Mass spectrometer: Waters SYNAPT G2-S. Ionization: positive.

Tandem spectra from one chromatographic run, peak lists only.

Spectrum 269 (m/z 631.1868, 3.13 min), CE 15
main peaks [over 20%]: m/z 124.9373 136.0402 164.0701 210.0489 222.9183 233.0587 235.0160 238.0680 278.0757 288.0374 355.0707 374.0221 377.0580 392.0333 421.0796 426.9831 461.1101 506.0943

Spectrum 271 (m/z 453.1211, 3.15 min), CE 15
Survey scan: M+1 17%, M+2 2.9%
main peaks [over 20%]: m/z 159.0279 453.1190
other peaks [up to 20%]: m/z 160.0322 317.0840

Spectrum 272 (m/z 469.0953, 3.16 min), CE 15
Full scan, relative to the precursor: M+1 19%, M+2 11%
main peaks [over 20%]: m/z 469.0929
other peaks [up to 20%]: m/z 136.0753 162.0217 164.0409 173.9703 175.0011 186.0231 210.0506 216.1229 222.9682 225.0711 232.0413 268.0670 340.0612 343.0762 369.0962 410.2115 445.9658

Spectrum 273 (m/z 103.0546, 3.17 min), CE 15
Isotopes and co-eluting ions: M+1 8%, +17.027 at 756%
main peaks [over 20%]: m/z 103.0530

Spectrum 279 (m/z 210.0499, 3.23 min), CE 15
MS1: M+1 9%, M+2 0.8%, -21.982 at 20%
main peaks [over 20%]: m/z 121.9689 122.9488 123.0437 128.0475 132.9042 140.9611 151.0830 153.0444 173.1073 181.0063 190.9382 190.9623 190.9698 210.0500
other peaks [up to 20%]: m/z 118.0648 150.9078 158.0240 167.9158

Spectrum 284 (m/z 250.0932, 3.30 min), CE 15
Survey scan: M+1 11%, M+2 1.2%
main peaks [over 20%]: m/z 136.0622
other peaks [up to 20%]: m/z 119.0358 137.0649

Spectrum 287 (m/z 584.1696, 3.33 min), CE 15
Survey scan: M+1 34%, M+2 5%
main peaks [over 20%]: m/z 210.0459 210.0504
other peaks [up to 20%]: m/z 191.1876 211.0520 231.0403 272.9827 295.0160 334.9577 379.1918 390.8702 398.1179 428.0335 433.1965 475.0215 489.2191 498.2242 500.7281 538.7248

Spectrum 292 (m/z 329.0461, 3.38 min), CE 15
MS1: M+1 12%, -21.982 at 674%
main peaks [over 20%]: m/z 129.1025 197.0043 329.0448
other peaks [up to 20%]: m/z 132.0832 136.0632 138.0528 140.0667 157.0782 158.0935 159.0909 165.1129 176.1254 177.1026 190.0721 209.8710 249.1456 274.1899 316.2260

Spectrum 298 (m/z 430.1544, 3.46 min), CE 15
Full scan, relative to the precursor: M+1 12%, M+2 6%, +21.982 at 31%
main peaks [over 20%]: m/z 120.0453 121.0472 129.1001 136.0619 169.1328 202.9940 357.4094 368.1663
other peaks [up to 20%]: m/z 123.0509 130.1065 137.0668 196.9899 206.1387 334.0900 341.1206 361.2057 405.7113 415.0276

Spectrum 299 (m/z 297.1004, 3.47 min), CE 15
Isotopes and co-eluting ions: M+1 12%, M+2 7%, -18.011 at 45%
main peaks [over 20%]: m/z 122.0729 123.0824 131.0854 136.0628 136.0798 145.0665 146.0639 184.9964 194.0716 196.1124 203.1280
other peaks [up to 20%]: m/z 153.0640 171.0730 189.9774 200.1005 234.0910 240.9588 280.9818

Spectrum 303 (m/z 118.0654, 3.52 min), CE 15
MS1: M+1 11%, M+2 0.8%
main peaks [over 20%]: m/z 103.0549 118.0651

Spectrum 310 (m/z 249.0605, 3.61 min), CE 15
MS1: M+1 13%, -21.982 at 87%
main peaks [over 20%]: m/z 119.0354 136.0625
other peaks [up to 20%]: m/z 123.0800 130.0688 133.9122 137.0614 137.0677 144.0815 148.0650 149.9063 157.8949 162.0786 167.9155 191.9724 219.1223 249.0622
